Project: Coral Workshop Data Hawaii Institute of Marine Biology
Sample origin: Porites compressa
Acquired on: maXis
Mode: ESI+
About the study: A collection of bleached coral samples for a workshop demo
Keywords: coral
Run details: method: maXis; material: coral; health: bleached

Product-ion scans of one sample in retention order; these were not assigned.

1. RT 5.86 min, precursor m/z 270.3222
131.003 : 0.340
156.174 : 0.516
158.190 : 1.000
159.920 : 0.319
163.111 : 0.335
173.927 : 0.319
191.943 : 0.324
200.949 : 0.319
221.935 : 0.340
255.246 : 0.319

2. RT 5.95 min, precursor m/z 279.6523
112.992 : 0.427
124.005 : 0.230
125.000 : 0.508
136.929 : 0.283
162.947 : 0.312
166.063 : 0.352
180.956 : 0.280
184.072 : 0.932
192.960 : 0.271
240.099 : 1.000

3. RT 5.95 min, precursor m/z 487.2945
170.930 : 0.777
237.932 : 0.729
280.865 : 0.965
310.930 : 1.000
360.876 : 0.800
380.066 : 0.706
399.999 : 0.882
404.962 : 0.741
409.427 : 0.729
448.846 : 0.800

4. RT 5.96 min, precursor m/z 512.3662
104.109 : 1.000
132.104 : 0.234
163.147 : 0.234
169.020 : 0.234
252.146 : 0.226
268.889 : 0.234
352.835 : 0.242
372.841 : 0.226
419.349 : 0.206
434.302 : 0.218

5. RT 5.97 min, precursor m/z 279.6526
125.000 : 0.634
136.933 : 0.493
150.038 : 0.330
180.957 : 0.317
181.023 : 0.313
184.075 : 1.000
226.084 : 0.511
240.102 : 0.661
243.012 : 0.317
276.153 : 0.410

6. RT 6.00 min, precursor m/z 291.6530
104.107 : 0.454
112.993 : 0.278
125.001 : 0.409
162.950 : 0.438
166.064 : 0.263
180.957 : 0.325
181.027 : 0.204
184.073 : 1.000
229.114 : 0.203
240.099 : 0.919

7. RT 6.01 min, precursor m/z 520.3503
98.987 : 0.146
121.108 : 0.126
170.099 : 0.139
184.074 : 1.000
236.150 : 0.229
329.237 : 0.141
334.872 : 0.128
431.276 : 0.318
432.291 : 0.294
518.344 : 0.159

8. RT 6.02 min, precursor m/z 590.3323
104.109 : 0.052
146.984 : 1.000
240.103 : 0.048
385.272 : 0.270
386.276 : 0.069
407.253 : 0.455
408.258 : 0.091
531.247 : 0.671
532.251 : 0.170
533.242 : 0.058

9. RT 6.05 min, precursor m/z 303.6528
104.106 : 0.320
112.991 : 0.313
125.002 : 0.348
162.947 : 0.273
167.046 : 0.226
184.075 : 0.398
201.000 : 0.232
212.240 : 0.404
240.097 : 1.000
301.182 : 0.223

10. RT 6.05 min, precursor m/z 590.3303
104.109 : 0.530
146.981 : 0.729
184.073 : 1.000
385.277 : 0.254
386.271 : 0.311
405.303 : 0.248
407.253 : 0.297
488.818 : 0.236
531.247 : 0.712
532.252 : 0.432

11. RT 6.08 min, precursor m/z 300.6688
104.109 : 1.000
112.992 : 0.637
131.001 : 0.227
132.103 : 0.557
143.003 : 0.283
178.111 : 0.258
184.071 : 0.871
193.055 : 0.256
234.137 : 0.508
240.105 : 0.341

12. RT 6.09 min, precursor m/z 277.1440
117.019 : 0.167
131.005 : 0.677
135.116 : 0.194
147.034 : 0.347
156.038 : 1.000
191.020 : 0.278
195.913 : 0.184
212.950 : 0.213
233.016 : 0.170
237.936 : 0.189

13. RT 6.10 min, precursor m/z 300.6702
104.109 : 1.000
105.112 : 0.484
112.990 : 0.352
125.000 : 0.336
132.100 : 0.422
184.071 : 0.387
226.108 : 0.312
234.133 : 0.527
234.181 : 0.305
259.121 : 0.273

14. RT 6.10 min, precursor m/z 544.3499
104.109 : 0.356
146.980 : 0.213
184.073 : 1.000
186.076 : 0.191
386.472 : 0.213
392.118 : 0.231
406.285 : 0.216
430.826 : 0.181
465.759 : 0.184
544.351 : 0.472

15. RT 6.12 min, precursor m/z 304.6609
104.106 : 0.222
112.991 : 0.291
125.000 : 0.393
136.932 : 0.186
162.946 : 0.221
180.956 : 0.170
181.026 : 0.320
184.073 : 1.000
192.957 : 0.152
240.100 : 0.633

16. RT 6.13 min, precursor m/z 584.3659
146.979 : 0.556
184.075 : 0.828
185.082 : 0.288
355.435 : 0.300
410.294 : 0.268
525.288 : 1.000
526.290 : 0.324
533.261 : 0.288
553.356 : 0.276
570.355 : 0.280

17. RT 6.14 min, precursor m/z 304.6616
104.108 : 0.175
112.993 : 0.448
125.001 : 0.872
131.002 : 0.181
162.947 : 0.280
181.027 : 0.274
184.074 : 1.000
192.959 : 0.161
240.031 : 0.172
240.099 : 0.992

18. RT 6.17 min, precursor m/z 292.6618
104.107 : 0.588
118.916 : 0.532
124.999 : 1.000
141.034 : 0.424
162.942 : 0.551
166.068 : 0.576
170.992 : 0.430
184.075 : 0.785
240.099 : 0.797
260.918 : 0.449

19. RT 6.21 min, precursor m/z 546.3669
184.075 : 1.000
185.076 : 0.120
251.054 : 0.114
357.874 : 0.103
363.161 : 0.138
363.278 : 0.116
414.928 : 0.125
449.202 : 0.103
463.897 : 0.133
510.770 : 0.097

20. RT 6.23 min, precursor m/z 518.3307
104.109 : 0.484
146.983 : 0.279
221.023 : 0.052
301.984 : 0.045
313.270 : 0.084
314.271 : 0.057
459.249 : 1.000
460.252 : 0.272
461.248 : 0.084
518.325 : 0.070

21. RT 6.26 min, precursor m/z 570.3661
104.111 : 0.156
184.073 : 1.000
185.083 : 0.145
258.113 : 0.183
298.948 : 0.188
365.313 : 0.162
366.974 : 0.145
509.255 : 0.197
510.220 : 0.232
511.273 : 0.203

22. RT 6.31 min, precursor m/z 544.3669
146.984 : 0.127
184.074 : 0.338
282.988 : 0.129
339.301 : 0.111
405.299 : 0.114
441.297 : 0.336
457.294 : 1.000
458.294 : 0.214
485.265 : 0.162
544.367 : 0.149

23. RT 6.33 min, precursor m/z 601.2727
158.997 : 0.913
159.030 : 0.986
274.146 : 0.957
319.114 : 1.000
334.104 : 0.870
343.127 : 1.000
344.289 : 0.899
378.709 : 0.913
482.255 : 0.913
501.180 : 0.884

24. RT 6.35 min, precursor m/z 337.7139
118.923 : 0.326
136.931 : 1.000
154.945 : 0.326
156.035 : 0.210
172.953 : 0.245
187.156 : 0.191
192.957 : 0.273
193.055 : 0.201
276.892 : 0.263
294.890 : 0.226

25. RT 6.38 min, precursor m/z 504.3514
104.108 : 0.234
146.979 : 0.147
218.986 : 0.096
222.983 : 0.102
299.045 : 0.106
323.205 : 0.101
327.942 : 0.131
341.232 : 0.091
445.269 : 1.000
446.272 : 0.398

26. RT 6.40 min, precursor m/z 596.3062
120.967 : 0.252
146.982 : 0.734
184.075 : 0.214
207.998 : 1.000
389.304 : 0.362
390.309 : 0.304
411.285 : 0.295
535.279 : 0.289
536.288 : 0.240
594.367 : 0.123

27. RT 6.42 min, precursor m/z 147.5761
89.953 : 0.081
91.056 : 0.086
105.958 : 0.086
106.005 : 0.337
120.083 : 0.093
122.020 : 0.081
122.097 : 0.081
123.985 : 0.088
134.094 : 0.250
135.105 : 1.000

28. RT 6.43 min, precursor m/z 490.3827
104.109 : 1.000
132.102 : 0.472
269.915 : 0.212
276.858 : 0.196
314.876 : 0.190
350.860 : 0.227
359.441 : 0.187
382.884 : 0.187
401.171 : 0.187
438.801 : 0.208

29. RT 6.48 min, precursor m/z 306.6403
112.992 : 0.299
136.935 : 1.000
154.944 : 0.530
159.023 : 0.209
160.984 : 0.209
184.076 : 0.238
192.959 : 0.200
210.966 : 0.522
228.972 : 0.380
233.085 : 0.220

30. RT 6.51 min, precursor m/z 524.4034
139.025 : 0.065
144.106 : 0.090
218.140 : 0.093
236.149 : 1.000
237.154 : 0.099
238.158 : 0.102
340.890 : 0.062
506.382 : 0.107
507.249 : 0.072
507.386 : 0.098

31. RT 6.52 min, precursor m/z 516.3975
104.110 : 0.502
132.100 : 0.241
193.042 : 0.225
203.048 : 0.241
252.153 : 0.210
301.009 : 0.241
306.113 : 0.217
400.963 : 0.324
442.850 : 0.213
516.391 : 1.000

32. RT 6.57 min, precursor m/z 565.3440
151.071 : 0.691
184.076 : 0.794
226.947 : 0.735
234.903 : 0.941
285.935 : 1.000
301.890 : 0.765
318.851 : 0.868
376.810 : 0.985
440.871 : 0.750
449.792 : 0.691

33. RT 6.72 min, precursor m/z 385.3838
185.120 : 0.147
188.921 : 0.145
204.008 : 0.135
234.864 : 0.137
244.977 : 0.123
245.869 : 0.147
286.902 : 0.149
298.900 : 0.135
324.326 : 1.000
332.216 : 0.135

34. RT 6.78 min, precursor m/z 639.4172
121.106 : 0.177
184.075 : 0.260
239.150 : 0.183
327.204 : 0.212
391.323 : 0.206
448.810 : 0.190
493.291 : 0.225
503.327 : 0.219
549.350 : 0.174
639.411 : 1.000

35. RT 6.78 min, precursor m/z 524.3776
104.108 : 0.276
184.074 : 1.000
185.078 : 0.073
258.109 : 0.035
267.265 : 0.034
341.306 : 0.182
342.308 : 0.031
448.288 : 0.032
506.368 : 0.053
524.373 : 0.119

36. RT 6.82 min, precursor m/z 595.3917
85.992 : 0.984
265.996 : 0.903
291.198 : 1.000
482.765 : 0.710
503.942 : 0.758
506.850 : 0.952
517.669 : 0.774
531.152 : 0.790
536.322 : 0.903
573.355 : 0.790

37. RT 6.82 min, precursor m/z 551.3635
184.075 : 1.000
185.078 : 0.225
223.131 : 0.148
230.937 : 0.155
267.267 : 0.138
341.308 : 0.383
409.823 : 0.143
443.257 : 0.138
461.258 : 0.197
501.608 : 0.138

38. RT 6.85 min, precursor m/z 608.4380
184.074 : 1.000
267.999 : 0.104
270.315 : 0.140
371.173 : 0.106
388.858 : 0.100
477.219 : 0.144
503.009 : 0.110
544.200 : 0.099
605.431 : 0.136
606.436 : 0.189

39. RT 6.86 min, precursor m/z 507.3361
236.926 : 0.650
306.866 : 1.000
349.363 : 0.775
351.849 : 0.787
358.857 : 0.738
365.134 : 0.663
437.181 : 0.638
437.772 : 0.738
442.846 : 0.625
505.363 : 0.762

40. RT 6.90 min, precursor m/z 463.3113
155.010 : 0.186
208.127 : 0.152
294.315 : 1.000
294.365 : 0.137
312.322 : 0.487
320.876 : 0.152
324.845 : 0.146
337.155 : 0.141
380.849 : 0.159
392.292 : 0.170

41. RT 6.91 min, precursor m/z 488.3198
120.967 : 0.063
146.000 : 0.064
176.994 : 0.601
195.004 : 0.061
365.301 : 0.092
427.253 : 0.067
445.268 : 1.000
446.271 : 0.285
447.272 : 0.055
480.260 : 0.056

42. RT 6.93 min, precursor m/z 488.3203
120.967 : 0.100
146.001 : 0.157
176.993 : 0.689
177.996 : 0.094
365.303 : 0.151
366.305 : 0.084
427.253 : 0.147
445.270 : 1.000
446.272 : 0.249
479.248 : 0.069

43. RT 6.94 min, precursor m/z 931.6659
423.294 : 0.174
466.329 : 1.000
467.325 : 0.526
468.334 : 0.088
554.340 : 0.060
672.205 : 0.060
715.283 : 0.058
830.663 : 0.067
831.166 : 0.074
840.862 : 0.065

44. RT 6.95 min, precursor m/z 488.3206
145.999 : 0.149
176.993 : 0.494
195.003 : 0.054
198.976 : 0.057
264.978 : 0.054
294.908 : 0.050
365.303 : 0.122
427.262 : 0.118
445.269 : 1.000
446.273 : 0.228

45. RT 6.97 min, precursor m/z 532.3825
104.106 : 0.269
146.985 : 0.124
186.034 : 0.102
240.919 : 0.117
243.947 : 0.124
432.852 : 0.103
455.278 : 0.109
473.299 : 1.000
474.302 : 0.331
532.384 : 0.205

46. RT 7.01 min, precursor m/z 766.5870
184.074 : 1.000
367.340 : 0.114
374.238 : 0.099
375.253 : 0.097
413.267 : 0.135
477.263 : 0.129
518.888 : 0.099
524.297 : 0.106
619.188 : 0.089
658.417 : 0.093

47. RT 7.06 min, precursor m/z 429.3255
203.048 : 0.576
268.270 : 0.623
294.172 : 0.788
301.031 : 0.659
308.920 : 0.671
333.803 : 1.000
335.197 : 0.647
345.166 : 0.612
368.853 : 0.671
410.230 : 0.623

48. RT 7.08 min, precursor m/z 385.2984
173.084 : 0.116
202.958 : 0.112
269.918 : 0.095
270.881 : 0.139
279.071 : 0.103
306.926 : 0.106
323.252 : 0.129
324.329 : 0.125
364.865 : 0.095
385.293 : 1.000

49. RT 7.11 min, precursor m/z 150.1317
106.065 : 0.049
118.059 : 0.040
119.073 : 0.071
120.082 : 0.205
121.085 : 0.053
134.097 : 0.639
135.105 : 1.000
136.108 : 0.143

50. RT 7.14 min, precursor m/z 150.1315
93.071 : 0.070
106.066 : 0.032
107.076 : 0.038
120.082 : 0.112
121.089 : 0.052
133.082 : 0.036
134.097 : 0.521
135.105 : 1.000
136.108 : 0.155
150.128 : 0.174

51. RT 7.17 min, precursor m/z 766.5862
124.997 : 0.074
184.073 : 1.000
185.080 : 0.181
285.928 : 0.088
341.147 : 0.072
435.166 : 0.074
436.142 : 0.076
503.790 : 0.070
611.093 : 0.072
640.756 : 0.085

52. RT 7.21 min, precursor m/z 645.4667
104.107 : 1.000
106.065 : 0.302
119.094 : 0.327
132.107 : 0.421
178.104 : 0.371
226.959 : 0.377
252.146 : 0.321
341.897 : 0.346
476.337 : 0.321
520.766 : 0.340

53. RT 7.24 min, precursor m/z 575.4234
109.102 : 0.957
133.108 : 1.000
242.923 : 0.771
343.124 : 0.914
367.909 : 0.857
369.200 : 0.729
396.838 : 0.829
397.865 : 0.700
501.132 : 0.757
571.994 : 0.743

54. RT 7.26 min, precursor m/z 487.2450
251.143 : 0.083
351.184 : 0.101
355.165 : 0.089
358.134 : 0.108
367.193 : 1.000
368.201 : 0.451
369.202 : 0.145
378.888 : 0.101
386.199 : 0.118
428.846 : 0.083

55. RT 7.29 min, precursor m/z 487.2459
180.153 : 0.082
197.053 : 0.086
220.033 : 0.086
220.937 : 0.090
309.060 : 0.102
312.910 : 0.089
330.162 : 0.084
367.197 : 1.000
368.199 : 0.365
370.211 : 0.145

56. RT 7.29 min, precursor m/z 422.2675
121.097 : 0.177
133.067 : 0.187
193.123 : 0.203
222.119 : 0.190
275.942 : 0.190
299.682 : 0.182
313.205 : 0.243
330.061 : 0.174
403.285 : 1.000
404.288 : 0.837

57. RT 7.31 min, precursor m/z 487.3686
135.053 : 0.251
189.163 : 0.229
205.061 : 0.234
209.162 : 0.269
341.181 : 0.229
367.198 : 1.000
368.195 : 0.652
375.070 : 0.278
403.272 : 0.379
405.275 : 0.225

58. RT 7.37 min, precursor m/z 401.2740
105.114 : 0.220
147.115 : 0.183
231.139 : 0.186
233.089 : 0.229
239.184 : 0.189
247.100 : 0.272
257.854 : 0.232
330.368 : 0.211
341.184 : 0.192
399.304 : 1.000

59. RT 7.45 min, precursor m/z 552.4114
104.108 : 0.333
136.949 : 0.150
140.116 : 0.152
163.020 : 0.150
184.073 : 1.000
184.100 : 0.168
198.135 : 0.186
267.211 : 0.145
329.164 : 0.158
550.798 : 0.183

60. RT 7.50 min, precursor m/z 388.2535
134.095 : 0.129
149.099 : 0.081
167.108 : 0.089
176.109 : 0.133
194.118 : 0.070
219.082 : 0.077
276.123 : 0.209
341.179 : 1.000
342.183 : 0.542
343.191 : 0.095

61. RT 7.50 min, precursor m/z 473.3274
147.116 : 0.293
173.134 : 0.131
175.148 : 0.117
331.060 : 0.105
341.178 : 1.000
342.179 : 0.224
343.176 : 0.128
345.175 : 0.128
347.200 : 0.096
359.197 : 0.093

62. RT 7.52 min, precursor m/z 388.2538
148.121 : 0.169
167.108 : 0.103
174.135 : 0.110
193.051 : 0.129
212.135 : 0.132
276.124 : 0.122
328.227 : 0.155
329.237 : 0.095
341.179 : 1.000
342.184 : 0.312

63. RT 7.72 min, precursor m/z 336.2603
110.058 : 0.056
147.086 : 0.058
152.108 : 0.080
164.105 : 0.056
195.089 : 0.197
224.128 : 1.000
225.132 : 0.252
269.925 : 0.071
311.188 : 0.081
312.907 : 0.056

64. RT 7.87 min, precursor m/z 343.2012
105.004 : 0.766
127.007 : 0.904
145.015 : 0.925
159.118 : 0.808
171.052 : 0.766
178.041 : 0.766
183.041 : 0.755
190.133 : 0.777
210.057 : 0.841
211.059 : 1.000

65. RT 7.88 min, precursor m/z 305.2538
107.088 : 0.341
117.071 : 0.455
119.087 : 0.597
121.102 : 0.533
133.102 : 1.000
135.117 : 0.623
145.104 : 0.436
147.121 : 0.514
161.135 : 0.555
221.152 : 0.578

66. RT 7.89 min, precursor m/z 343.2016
105.007 : 0.748
107.087 : 0.874
132.998 : 1.000
133.105 : 0.775
147.116 : 0.739
151.069 : 0.730
153.025 : 0.639
165.025 : 0.901
245.081 : 0.792
263.096 : 0.874

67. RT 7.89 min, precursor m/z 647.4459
133.102 : 0.054
210.140 : 0.052
275.179 : 0.052
290.141 : 0.054
327.216 : 0.085
343.195 : 1.000
344.199 : 0.230
361.207 : 0.363
362.210 : 0.066
594.065 : 0.052

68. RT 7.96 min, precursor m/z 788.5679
379.915 : 0.183
525.313 : 0.186
652.837 : 0.186
695.666 : 0.210
729.479 : 1.000
729.720 : 0.200
730.439 : 0.275
730.496 : 0.197
731.507 : 0.210
788.566 : 0.820

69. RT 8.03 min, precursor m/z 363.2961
109.102 : 0.088
116.039 : 0.078
123.083 : 0.177
124.084 : 0.069
135.081 : 0.136
167.145 : 0.068
179.143 : 1.000
180.146 : 0.202
206.165 : 0.068
345.289 : 0.076

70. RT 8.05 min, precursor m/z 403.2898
143.093 : 0.191
162.947 : 0.183
240.022 : 0.202
275.201 : 0.180
338.206 : 0.177
341.179 : 0.335
363.289 : 0.335
385.268 : 1.000
386.272 : 0.507
387.277 : 0.277

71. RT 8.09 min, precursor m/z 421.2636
135.048 : 0.321
153.056 : 1.000
171.068 : 0.282
205.112 : 0.174
249.112 : 0.195
263.067 : 0.174
281.247 : 0.174
325.216 : 0.177
352.888 : 0.177
361.248 : 0.168

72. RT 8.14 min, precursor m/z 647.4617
145.099 : 0.113
289.151 : 0.131
304.897 : 0.166
335.220 : 1.000
336.216 : 0.223
337.101 : 0.143
457.821 : 0.117
513.264 : 0.115
532.788 : 0.121
550.803 : 0.146

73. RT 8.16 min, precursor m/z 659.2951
158.965 : 0.093
271.127 : 0.091
274.193 : 0.117
277.210 : 0.108
300.900 : 0.117
323.206 : 0.112
335.241 : 0.104
345.211 : 0.100
574.754 : 0.141
659.289 : 1.000

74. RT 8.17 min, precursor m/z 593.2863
221.085 : 0.594
241.115 : 1.000
277.104 : 0.534
280.163 : 0.861
324.908 : 0.524
535.258 : 0.643
538.533 : 0.564
565.256 : 0.564
590.248 : 0.663
591.385 : 0.545

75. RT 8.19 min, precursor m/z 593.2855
191.093 : 0.397
250.147 : 0.397
280.117 : 0.480
341.181 : 0.411
446.276 : 0.390
447.870 : 0.432
457.184 : 0.452
533.253 : 1.000
547.242 : 0.425
591.275 : 0.637

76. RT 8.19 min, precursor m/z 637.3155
226.951 : 0.143
295.104 : 0.200
337.017 : 0.176
409.211 : 0.129
525.059 : 0.137
525.188 : 0.497
526.174 : 0.180
581.245 : 1.000
582.247 : 0.480
584.237 : 0.131

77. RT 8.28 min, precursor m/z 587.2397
372.892 : 0.290
482.206 : 0.306
483.226 : 0.586
499.218 : 0.316
506.197 : 0.280
511.208 : 0.482
511.242 : 0.332
543.247 : 1.000
544.220 : 0.326
544.354 : 0.301

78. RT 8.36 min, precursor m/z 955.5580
158.968 : 0.192
216.924 : 0.138
226.954 : 0.133
336.254 : 0.168
398.902 : 0.125
502.884 : 0.119
615.821 : 0.117
734.751 : 0.157
866.651 : 0.127
955.547 : 1.000

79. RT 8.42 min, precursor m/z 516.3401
158.969 : 0.500
202.125 : 0.409
216.930 : 0.351
226.950 : 0.357
248.129 : 1.000
379.893 : 0.357
404.200 : 0.578
456.323 : 0.370
457.307 : 0.493
485.334 : 0.507

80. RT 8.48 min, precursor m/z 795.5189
145.105 : 0.194
155.072 : 0.242
173.140 : 0.293
175.155 : 0.196
184.075 : 1.000
201.167 : 0.305
285.214 : 0.296
331.227 : 0.540
332.233 : 0.228
359.255 : 0.415

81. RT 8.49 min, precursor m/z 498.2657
161.130 : 0.280
220.064 : 0.259
226.951 : 0.245
313.149 : 0.618
331.229 : 0.275
341.181 : 1.000
342.179 : 0.332
347.141 : 0.341
361.156 : 0.225
361.664 : 0.227

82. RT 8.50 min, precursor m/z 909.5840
226.947 : 0.208
297.213 : 0.178
363.281 : 0.178
407.304 : 0.160
459.287 : 0.166
460.311 : 0.160
461.324 : 0.172
508.275 : 0.160
811.130 : 0.163
909.571 : 1.000

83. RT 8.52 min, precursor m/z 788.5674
113.131 : 0.165
164.993 : 0.159
226.952 : 0.233
470.875 : 0.182
483.263 : 0.190
583.997 : 0.369
605.456 : 0.230
729.467 : 0.392
730.481 : 0.298
788.557 : 1.000

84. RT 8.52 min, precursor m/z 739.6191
288.927 : 0.110
332.963 : 0.110
339.282 : 0.094
381.296 : 1.000
382.299 : 0.205
383.292 : 0.164
385.251 : 0.117
488.875 : 0.106
504.876 : 0.108
564.242 : 0.097

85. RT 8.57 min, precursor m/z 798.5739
115.042 : 0.165
184.074 : 1.000
186.074 : 0.176
186.112 : 0.168
285.225 : 0.179
304.979 : 0.202
325.226 : 0.179
333.948 : 0.165
652.786 : 0.199
798.571 : 0.168

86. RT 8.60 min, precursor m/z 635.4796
159.117 : 0.403
161.136 : 0.533
171.117 : 0.469
173.133 : 0.437
241.193 : 0.451
267.213 : 0.352
285.221 : 0.659
333.241 : 1.000
334.243 : 0.448
359.255 : 0.469

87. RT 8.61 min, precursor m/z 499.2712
133.102 : 0.161
226.956 : 0.260
267.128 : 0.192
315.164 : 0.543
333.239 : 0.230
341.179 : 1.000
342.180 : 0.376
348.150 : 0.326
361.160 : 0.476
499.268 : 0.426

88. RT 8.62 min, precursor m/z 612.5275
95.086 : 0.339
158.967 : 0.350
185.088 : 0.339
195.171 : 0.412
211.145 : 0.379
226.963 : 0.333
239.242 : 0.390
269.096 : 0.345
297.214 : 1.000
299.218 : 0.480

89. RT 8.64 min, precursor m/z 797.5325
109.103 : 0.169
145.112 : 0.167
159.121 : 0.182
161.132 : 0.179
173.094 : 0.293
184.073 : 1.000
333.239 : 0.553
359.262 : 0.177
588.413 : 0.164
602.433 : 0.164

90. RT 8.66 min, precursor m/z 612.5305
144.103 : 0.542
161.141 : 0.598
225.149 : 0.542
251.058 : 0.608
254.157 : 0.551
297.206 : 1.000
298.870 : 0.551
349.275 : 0.589
356.279 : 0.598
449.320 : 0.589

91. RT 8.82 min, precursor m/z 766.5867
124.996 : 0.030
184.074 : 1.000
185.079 : 0.115
356.903 : 0.045
362.918 : 0.044
766.579 : 0.095

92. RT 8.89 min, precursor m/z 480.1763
218.888 : 0.348
220.884 : 0.140
228.881 : 0.168
260.148 : 0.117
301.191 : 0.470
303.196 : 0.197
439.141 : 1.000
440.145 : 0.272
441.136 : 0.513
442.134 : 0.133

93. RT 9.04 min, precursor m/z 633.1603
158.964 : 0.193
226.951 : 1.000
266.146 : 0.136
293.174 : 0.197
294.945 : 0.115
304.897 : 0.124
340.905 : 0.115
419.228 : 0.127
630.377 : 0.139
631.378 : 0.265

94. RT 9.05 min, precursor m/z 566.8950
145.099 : 0.179
158.967 : 0.254
179.069 : 0.168
226.950 : 1.000
253.071 : 0.153
268.299 : 0.132
365.218 : 0.179
374.145 : 0.194
456.864 : 0.166
478.332 : 0.163

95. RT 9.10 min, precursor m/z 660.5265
109.101 : 0.170
262.255 : 0.689
280.266 : 0.175
500.481 : 0.714
501.480 : 0.260
502.480 : 0.260
518.490 : 1.000
519.497 : 0.326
519.546 : 0.174
520.487 : 0.218

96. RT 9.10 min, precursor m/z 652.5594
140.958 : 0.583
143.107 : 0.612
174.952 : 0.835
189.161 : 0.621
207.172 : 0.990
226.955 : 0.767
243.939 : 1.000
273.174 : 0.583
279.087 : 0.699
309.200 : 0.913

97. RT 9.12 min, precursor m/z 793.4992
184.073 : 0.736
438.973 : 0.442
456.845 : 0.442
517.273 : 1.000
518.291 : 0.636
519.297 : 0.419
601.433 : 0.442
730.482 : 0.876
732.507 : 0.504
791.485 : 0.465

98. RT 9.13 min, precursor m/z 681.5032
120.968 : 0.203
164.011 : 0.252
226.953 : 0.338
270.971 : 0.234
540.474 : 1.000
541.478 : 0.397
638.451 : 0.662
639.433 : 0.192
678.560 : 0.514
679.568 : 0.187

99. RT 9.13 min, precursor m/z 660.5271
254.262 : 0.156
262.253 : 0.618
263.255 : 0.200
280.271 : 0.177
500.479 : 0.460
518.498 : 1.000
519.502 : 0.591
577.448 : 0.164
603.452 : 0.181
641.493 : 0.154

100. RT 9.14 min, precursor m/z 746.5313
158.968 : 0.055
184.085 : 0.051
226.951 : 0.073
299.239 : 0.060
336.934 : 0.105
404.913 : 0.077
530.909 : 0.055
587.232 : 0.057
703.471 : 0.053
746.521 : 1.000

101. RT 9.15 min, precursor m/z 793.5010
133.063 : 0.393
158.963 : 0.414
184.074 : 1.000
331.234 : 0.448
332.250 : 0.386
404.256 : 0.379
452.791 : 0.386
453.334 : 0.386
730.498 : 0.421
735.493 : 0.393

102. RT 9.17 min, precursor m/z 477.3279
107.049 : 0.099
125.059 : 0.232
135.045 : 0.206
153.057 : 1.000
154.059 : 0.076
171.066 : 0.477
305.179 : 0.152
365.195 : 0.481
417.298 : 0.201
475.321 : 0.172

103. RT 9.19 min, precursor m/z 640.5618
95.082 : 0.136
124.122 : 0.142
125.097 : 0.130
150.136 : 0.134
158.962 : 0.130
177.163 : 0.210
195.176 : 0.200
249.161 : 0.111
297.207 : 1.000
605.492 : 0.142

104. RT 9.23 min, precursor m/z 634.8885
158.964 : 0.322
164.148 : 0.106
171.127 : 0.100
185.130 : 0.104
226.952 : 1.000
239.171 : 0.161
270.235 : 0.138
395.292 : 0.130
414.265 : 0.098
598.513 : 0.098

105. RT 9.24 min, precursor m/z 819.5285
226.951 : 0.208
294.931 : 0.181
362.940 : 0.184
391.274 : 0.248
429.237 : 1.000
430.240 : 0.372
545.272 : 0.181
761.477 : 0.190
817.479 : 0.571
819.540 : 0.287

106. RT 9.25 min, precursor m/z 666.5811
144.104 : 0.617
195.174 : 0.570
244.983 : 0.701
278.162 : 0.626
279.200 : 0.598
280.158 : 0.589
297.201 : 1.000
413.263 : 0.692
472.907 : 0.608
507.378 : 0.561

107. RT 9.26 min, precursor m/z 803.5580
226.953 : 0.057
301.136 : 0.120
413.268 : 1.000
414.268 : 0.393
415.267 : 0.059
475.352 : 0.054
502.894 : 0.048
506.869 : 0.055
743.463 : 0.096
744.464 : 0.079

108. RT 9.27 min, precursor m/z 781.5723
184.075 : 0.066
226.952 : 0.085
301.143 : 0.075
391.230 : 0.050
391.281 : 0.927
392.284 : 0.302
413.270 : 1.000
413.341 : 0.048
414.271 : 0.280
415.273 : 0.054

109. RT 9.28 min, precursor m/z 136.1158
94.068 : 0.086
97.103 : 0.104
103.055 : 0.089
105.067 : 0.085
106.070 : 0.158
108.083 : 0.083
120.082 : 0.359
121.089 : 1.000
134.099 : 0.103
136.113 : 0.130

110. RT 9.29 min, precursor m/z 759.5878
184.077 : 0.115
216.917 : 0.207
224.146 : 0.112
226.948 : 0.247
243.028 : 0.132
362.921 : 0.121
391.280 : 1.000
392.285 : 0.321
393.293 : 0.146
758.025 : 0.119

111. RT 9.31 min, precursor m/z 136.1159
92.050 : 0.122
94.070 : 0.124
106.067 : 0.270
107.069 : 0.099
118.068 : 0.120
120.082 : 0.685
121.089 : 1.000
122.094 : 0.122
134.095 : 0.128
136.112 : 0.264

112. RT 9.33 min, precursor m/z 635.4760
135.114 : 0.159
183.124 : 0.170
187.162 : 0.173
226.954 : 1.000
227.951 : 0.181
228.969 : 0.181
241.207 : 0.260
297.206 : 0.162
333.244 : 0.573
539.382 : 0.195

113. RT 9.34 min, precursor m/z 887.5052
158.960 : 0.158
226.956 : 0.202
478.137 : 0.151
638.757 : 0.151
733.758 : 0.132
819.501 : 1.000
819.610 : 0.202
820.509 : 0.685
821.493 : 0.186
841.505 : 0.162

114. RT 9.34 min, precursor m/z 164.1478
106.071 : 0.232
108.085 : 0.205
120.082 : 0.162
133.085 : 0.199
134.060 : 0.171
134.096 : 0.511
135.104 : 1.000
148.118 : 0.177
149.123 : 0.293
162.137 : 0.183

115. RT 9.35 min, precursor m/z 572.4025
202.120 : 0.248
220.140 : 0.308
248.127 : 1.000
249.133 : 0.265
266.138 : 0.580
267.141 : 0.344
348.136 : 0.321
460.262 : 0.696
461.268 : 0.381
512.370 : 0.623

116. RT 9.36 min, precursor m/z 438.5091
160.116 : 0.790
192.807 : 1.000
242.277 : 0.823
251.088 : 0.855
253.883 : 0.887
270.333 : 0.968
307.144 : 0.968
314.879 : 0.790
371.190 : 0.935
436.502 : 0.968

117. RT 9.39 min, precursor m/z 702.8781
90.981 : 0.148
158.970 : 0.201
226.951 : 1.000
239.959 : 0.136
261.123 : 0.133
294.939 : 0.249
345.224 : 0.168
362.924 : 0.314
367.133 : 0.168
488.843 : 0.141

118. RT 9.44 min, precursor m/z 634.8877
158.966 : 0.153
226.952 : 1.000
294.931 : 0.097
368.871 : 0.094
430.838 : 0.104
434.891 : 0.085
472.889 : 0.083
602.367 : 0.092
631.419 : 0.089
632.415 : 0.085
